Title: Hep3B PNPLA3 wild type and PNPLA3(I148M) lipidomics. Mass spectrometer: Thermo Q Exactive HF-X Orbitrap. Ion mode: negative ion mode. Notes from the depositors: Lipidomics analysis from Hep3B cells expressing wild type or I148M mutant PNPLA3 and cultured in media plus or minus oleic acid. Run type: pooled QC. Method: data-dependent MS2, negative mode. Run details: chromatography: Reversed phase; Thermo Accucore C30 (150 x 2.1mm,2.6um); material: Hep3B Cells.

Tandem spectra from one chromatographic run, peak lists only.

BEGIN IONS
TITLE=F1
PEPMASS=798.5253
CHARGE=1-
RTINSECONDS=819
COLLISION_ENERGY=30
302.8177 527
302.8343 999
324.0130 565
434.5002 592
523.7925 530
603.6716 639
776.1105 552
END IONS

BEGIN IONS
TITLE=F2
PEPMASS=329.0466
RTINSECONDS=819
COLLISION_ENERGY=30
115.9008 231
214.1931 539
214.2052 999
302.8363 345
END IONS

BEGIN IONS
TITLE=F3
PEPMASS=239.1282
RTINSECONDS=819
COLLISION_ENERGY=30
55.0089 96
70.0906 94
85.0612 88
112.9847 104
178.8458 101
195.1383 225
214.1868 229
214.2021 287
223.0280 999
END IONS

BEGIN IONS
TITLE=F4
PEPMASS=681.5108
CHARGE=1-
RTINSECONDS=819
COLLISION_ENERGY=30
62.0515 438
75.9652 417
78.0517 471
155.8251 482
165.1507 517
267.0600 488
302.8224 999
302.8444 619
421.9477 480
509.2875 526
610.5928 474
END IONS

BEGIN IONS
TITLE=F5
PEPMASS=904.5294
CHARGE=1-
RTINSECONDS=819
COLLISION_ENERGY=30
99.0817 200
150.0816 206
158.9482 201
187.0639 213
211.1736 999
211.1865 919
225.9592 235
230.1565 235
273.2142 223
302.8287 614
305.2482 448
434.1317 242
476.5054 232
515.5185 228
632.2689 219
790.3331 222
END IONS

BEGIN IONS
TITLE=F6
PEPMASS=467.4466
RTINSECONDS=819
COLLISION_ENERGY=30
62.0037 482
82.0799 403
99.0469 457
124.8353 408
162.8519 431
171.2056 393
302.8329 999
434.7379 467
455.5146 514
END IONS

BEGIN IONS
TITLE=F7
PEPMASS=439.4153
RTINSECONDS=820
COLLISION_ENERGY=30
86.1017 364
302.8262 999
378.4650 467
416.0173 436
END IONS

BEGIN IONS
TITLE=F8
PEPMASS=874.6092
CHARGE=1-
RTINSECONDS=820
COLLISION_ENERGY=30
105.1346 312
119.9215 319
140.9936 276
151.9806 287
175.8578 300
215.9293 338
302.8392 999
314.3186 342
465.3974 373
551.8813 359
703.0052 449
END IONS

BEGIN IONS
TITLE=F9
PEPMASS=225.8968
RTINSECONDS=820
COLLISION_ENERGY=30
51.2494 495
56.4540 379
72.4433 453
76.4308 427
93.8656 402
112.9844 658
124.3537 481
125.3124 457
127.9311 441
141.2682 477
143.4021 451
160.2318 451
214.5388 999
214.5520 938
214.6536 618
214.6632 858
END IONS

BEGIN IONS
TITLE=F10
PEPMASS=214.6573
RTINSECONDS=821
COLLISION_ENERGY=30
54.0795 73
55.1989 86
83.5819 77
90.8178 80
108.8557 71
136.5777 68
145.1321 84
161.6294 78
210.6681 136
210.6792 999
END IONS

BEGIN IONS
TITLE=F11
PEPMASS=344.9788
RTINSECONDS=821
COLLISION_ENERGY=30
52.9959 215
123.0049 270
131.8541 236
183.8361 246
217.0372 265
280.9826 999
302.8206 679
302.8420 890
END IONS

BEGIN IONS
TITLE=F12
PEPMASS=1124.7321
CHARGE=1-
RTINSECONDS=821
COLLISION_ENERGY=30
179.0565 266
214.9503 312
214.9605 999
214.9731 296
226.0894 300
293.2199 278
294.0374 253
297.8333 227
355.4246 301
377.4017 255
455.6826 285
558.1860 278
620.0329 289
974.9809 359
1106.6975 311
END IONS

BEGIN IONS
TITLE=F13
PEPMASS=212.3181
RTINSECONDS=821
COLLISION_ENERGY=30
78.0199 46
118.9227 54
143.0577 45
168.9885 999
END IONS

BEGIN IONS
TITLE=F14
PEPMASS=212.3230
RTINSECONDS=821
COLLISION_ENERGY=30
82.0424 42
118.9231 43
168.9886 999
180.2110 45
END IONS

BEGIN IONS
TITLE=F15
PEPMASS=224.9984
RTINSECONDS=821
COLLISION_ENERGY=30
52.0075 169
111.0052 999
130.9915 279
138.1067 177
164.8949 191
181.0078 576
224.9986 608
END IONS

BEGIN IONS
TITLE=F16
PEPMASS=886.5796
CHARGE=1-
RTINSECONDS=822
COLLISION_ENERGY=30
73.0399 242
152.8468 274
183.9527 226
214.8869 999
234.1324 238
236.2797 248
246.0088 239
302.8257 242
352.2089 268
413.1363 278
452.7974 293
454.9064 263
501.0154 274
542.0431 234
END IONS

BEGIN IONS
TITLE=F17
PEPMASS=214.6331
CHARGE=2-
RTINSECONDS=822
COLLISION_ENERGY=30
51.1991 772
51.9972 658
58.2781 756
64.4688 699
88.1292 726
96.4479 716
103.5452 782
118.7452 742
128.7590 999
130.3584 670
177.2647 758
201.3542 726
207.5631 917
222.9915 679
238.7770 708
247.6832 685
267.4084 901
302.8329 982
396.7021 661
END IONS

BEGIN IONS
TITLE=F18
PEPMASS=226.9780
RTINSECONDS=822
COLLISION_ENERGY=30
51.0813 21
68.9946 195
82.8711 26
111.9840 22
112.9845 999
132.1380 23
157.9303 23
158.0826 25
158.9778 43
178.9971 27
190.8394 30
214.8929 69
223.0715 29
END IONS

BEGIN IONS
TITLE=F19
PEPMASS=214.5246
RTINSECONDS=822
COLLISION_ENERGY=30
50.0043 602
50.0064 751
51.0418 719
54.9546 577
62.0671 999
124.8463 769
135.9254 743
187.8257 715
END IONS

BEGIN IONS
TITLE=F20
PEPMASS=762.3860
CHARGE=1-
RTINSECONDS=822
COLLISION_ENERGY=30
64.0318 262
214.8930 934
240.2554 253
255.2327 999
258.0995 280
301.2153 279
354.3431 269
355.8487 277
392.4197 244
490.8376 256
544.8390 260
END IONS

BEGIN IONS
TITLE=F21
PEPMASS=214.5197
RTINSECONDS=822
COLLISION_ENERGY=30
53.0371 795
61.0385 953
61.9540 866
93.0458 999
207.8126 859
END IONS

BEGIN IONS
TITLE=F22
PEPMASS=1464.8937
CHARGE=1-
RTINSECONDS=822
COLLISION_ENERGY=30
187.1190 143
236.8397 155
270.3269 172
290.0886 511
302.8314 999
331.2556 138
378.0734 145
704.9749 311
705.0439 173
966.8459 166
1069.2166 196
END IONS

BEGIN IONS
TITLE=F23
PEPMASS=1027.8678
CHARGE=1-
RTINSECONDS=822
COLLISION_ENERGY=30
113.0080 305
114.8496 275
162.1927 385
169.0700 309
237.0482 324
252.3117 369
302.8172 702
302.8412 999
334.2889 277
434.3976 321
503.9583 366
586.3992 382
616.1230 327
625.0361 310
704.9785 463
1007.6262 326
END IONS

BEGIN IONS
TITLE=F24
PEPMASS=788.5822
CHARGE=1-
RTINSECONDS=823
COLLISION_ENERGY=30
62.0712 139
64.0532 120
78.9579 118
89.9291 120
117.9819 120
152.9948 505
214.9940 117
237.0087 131
281.2480 999
283.2643 858
297.8666 126
302.8271 438
468.1074 144
574.1765 136
END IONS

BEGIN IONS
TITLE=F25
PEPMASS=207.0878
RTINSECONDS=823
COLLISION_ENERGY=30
57.8721 999
60.4641 910
78.1298 821
124.3957 956
146.8125 880
END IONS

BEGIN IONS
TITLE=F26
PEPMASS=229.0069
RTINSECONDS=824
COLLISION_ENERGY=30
52.9563 47
68.9945 129
71.0344 52
71.0953 51
112.9844 999
121.8509 51
132.9910 97
140.0823 56
182.9878 408
END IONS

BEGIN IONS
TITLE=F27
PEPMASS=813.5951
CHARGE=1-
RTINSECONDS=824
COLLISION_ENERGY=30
86.9409 275
101.0368 256
101.9987 268
112.9844 950
149.0907 303
151.1096 276
201.2190 281
227.2117 272
267.1512 277
302.8249 999
654.5443 275
697.9022 281
788.5857 287
END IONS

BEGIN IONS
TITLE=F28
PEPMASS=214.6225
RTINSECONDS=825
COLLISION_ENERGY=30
52.0116 906
66.0006 901
118.9179 849
121.0026 899
146.0515 999
155.8335 840
END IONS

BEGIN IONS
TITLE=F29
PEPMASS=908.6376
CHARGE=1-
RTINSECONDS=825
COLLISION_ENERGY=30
157.8384 468
281.2483 999
302.8214 975
373.1402 482
588.6235 492
596.4671 456
701.3803 672
782.1204 516
808.8653 463
816.8627 523
867.2833 589
END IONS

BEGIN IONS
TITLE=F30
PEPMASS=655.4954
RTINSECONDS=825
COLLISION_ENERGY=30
51.0086 168
62.0882 210
75.9792 181
115.9868 186
131.8887 199
214.0360 169
302.8326 999
336.1246 198
377.3217 212
380.2613 200
END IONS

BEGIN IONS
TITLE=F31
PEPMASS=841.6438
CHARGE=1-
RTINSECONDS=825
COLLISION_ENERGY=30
62.0601 440
111.0943 238
117.8850 233
179.1298 233
227.0850 284
235.1484 256
243.2543 216
302.8249 999
341.8027 268
357.8106 280
494.7528 284
606.0112 251
659.7640 264
722.2774 277
796.1313 368
END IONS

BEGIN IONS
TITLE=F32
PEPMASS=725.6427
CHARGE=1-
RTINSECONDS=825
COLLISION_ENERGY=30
119.1008 243
190.9096 330
226.0071 218
302.8340 999
334.9496 228
443.5244 247
469.4157 287
499.5084 280
602.4930 281
END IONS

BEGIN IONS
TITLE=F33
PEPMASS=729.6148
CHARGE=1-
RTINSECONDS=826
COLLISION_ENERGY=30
89.9328 270
144.0032 280
213.0681 521
213.0803 999
300.7546 267
302.8223 327
449.7122 273
509.1484 319
569.7772 321
575.9790 315
711.0991 285
END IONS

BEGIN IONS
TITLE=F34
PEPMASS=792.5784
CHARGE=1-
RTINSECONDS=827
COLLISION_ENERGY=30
57.0653 124
57.8934 112
68.9528 119
100.8778 123
104.1168 111
188.8134 119
203.1328 112
241.2172 143
255.2324 672
269.2485 410
283.2642 175
301.2171 159
302.8285 999
415.1345 127
710.2574 325
727.5370 151
752.0414 116
END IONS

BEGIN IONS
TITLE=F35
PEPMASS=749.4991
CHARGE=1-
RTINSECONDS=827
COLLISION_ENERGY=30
52.9134 442
63.0826 446
95.9781 539
112.9845 999
163.1739 490
302.8253 842
302.8440 571
335.1064 586
371.1804 507
377.2340 528
391.1906 469
480.7013 559
642.8391 539
672.3004 551
END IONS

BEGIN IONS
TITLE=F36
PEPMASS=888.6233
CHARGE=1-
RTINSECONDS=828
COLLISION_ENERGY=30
62.0825 195
209.2325 232
302.8356 999
407.0125 212
702.5381 398
821.7656 222
END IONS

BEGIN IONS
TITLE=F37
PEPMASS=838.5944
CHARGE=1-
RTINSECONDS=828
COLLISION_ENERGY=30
124.9980 283
215.0704 269
302.8247 999
397.2842 277
658.5999 286
702.5650 326
END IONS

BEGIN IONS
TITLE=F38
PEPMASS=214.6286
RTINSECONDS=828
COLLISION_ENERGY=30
69.9291 894
139.8601 945
202.8619 999
END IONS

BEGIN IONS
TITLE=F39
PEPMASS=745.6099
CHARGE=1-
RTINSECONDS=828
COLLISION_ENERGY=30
130.1350 216
154.0595 225
235.8456 205
255.2330 229
255.9228 237
282.2522 309
302.8270 999
535.4636 264
END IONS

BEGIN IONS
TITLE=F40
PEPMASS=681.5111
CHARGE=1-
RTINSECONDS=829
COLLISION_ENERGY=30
62.0513 434
86.0833 410
142.1076 551
176.0994 650
224.9463 447
302.8351 999
509.0097 500
528.0789 460
END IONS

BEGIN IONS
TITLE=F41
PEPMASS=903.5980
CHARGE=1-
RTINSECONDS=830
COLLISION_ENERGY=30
262.1299 414
302.8221 999
302.8425 340
334.1965 300
447.1571 315
512.1740 303
517.4100 285
544.4576 324
712.7731 291
839.0560 339
850.7969 339
893.6518 270
END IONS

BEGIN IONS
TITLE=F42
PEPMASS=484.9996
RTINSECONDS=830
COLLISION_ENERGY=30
90.0643 161
200.8521 157
211.0273 174
211.0415 329
211.0576 999
211.1021 190
213.1097 182
267.0202 178
302.8319 382
337.6739 180
339.8154 198
368.8458 174
393.2343 177
END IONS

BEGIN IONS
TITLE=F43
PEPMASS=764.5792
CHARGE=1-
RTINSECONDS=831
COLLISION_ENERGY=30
119.9511 482
160.1415 404
174.0415 573
210.7527 477
255.2328 999
273.0892 525
302.8325 596
END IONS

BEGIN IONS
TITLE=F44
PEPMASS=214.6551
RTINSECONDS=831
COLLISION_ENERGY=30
80.8819 962
124.9060 971
159.0639 999
165.0387 933
END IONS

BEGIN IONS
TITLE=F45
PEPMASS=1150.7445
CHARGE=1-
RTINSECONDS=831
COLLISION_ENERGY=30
136.8840 448
195.2011 490
255.2400 495
302.8206 999
302.8388 960
528.8307 543
641.9035 539
1133.9893 537
END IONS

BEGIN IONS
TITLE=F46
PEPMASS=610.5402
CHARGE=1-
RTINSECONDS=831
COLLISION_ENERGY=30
51.0434 307
61.9658 353
71.0919 314
209.7640 352
219.0477 425
302.8370 999
418.2404 361
END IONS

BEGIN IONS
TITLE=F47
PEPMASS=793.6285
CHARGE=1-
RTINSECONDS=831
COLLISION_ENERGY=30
62.0247 180
84.8926 224
112.9845 486
122.0143 193
152.0166 189
302.8353 999
405.3263 222
455.8761 225
704.9467 324
END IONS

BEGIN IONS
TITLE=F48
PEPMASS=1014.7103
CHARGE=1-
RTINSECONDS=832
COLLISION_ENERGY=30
86.8695 251
204.9495 257
218.2773 305
302.8237 999
317.7971 331
365.1976 343
377.3880 344
713.9418 333
END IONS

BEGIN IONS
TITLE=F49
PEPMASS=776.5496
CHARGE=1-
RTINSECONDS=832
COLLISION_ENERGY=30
58.0268 535
242.7932 494
253.2177 999
255.9729 431
317.1388 510
337.2483 494
376.2426 630
388.1719 500
490.2432 481
561.8595 580
714.8922 519
END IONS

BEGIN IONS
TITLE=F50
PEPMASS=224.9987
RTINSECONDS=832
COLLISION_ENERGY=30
62.0513 227
68.9945 204
111.0051 739
123.0557 221
130.9918 287
137.1593 205
163.8868 262
164.8946 403
181.0079 233
193.1686 193
224.9990 999
END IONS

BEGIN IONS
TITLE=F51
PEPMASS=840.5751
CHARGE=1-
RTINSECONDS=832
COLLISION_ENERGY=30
215.0888 340
215.0993 999
302.8303 355
464.2124 300
492.6526 299
782.7538 316
END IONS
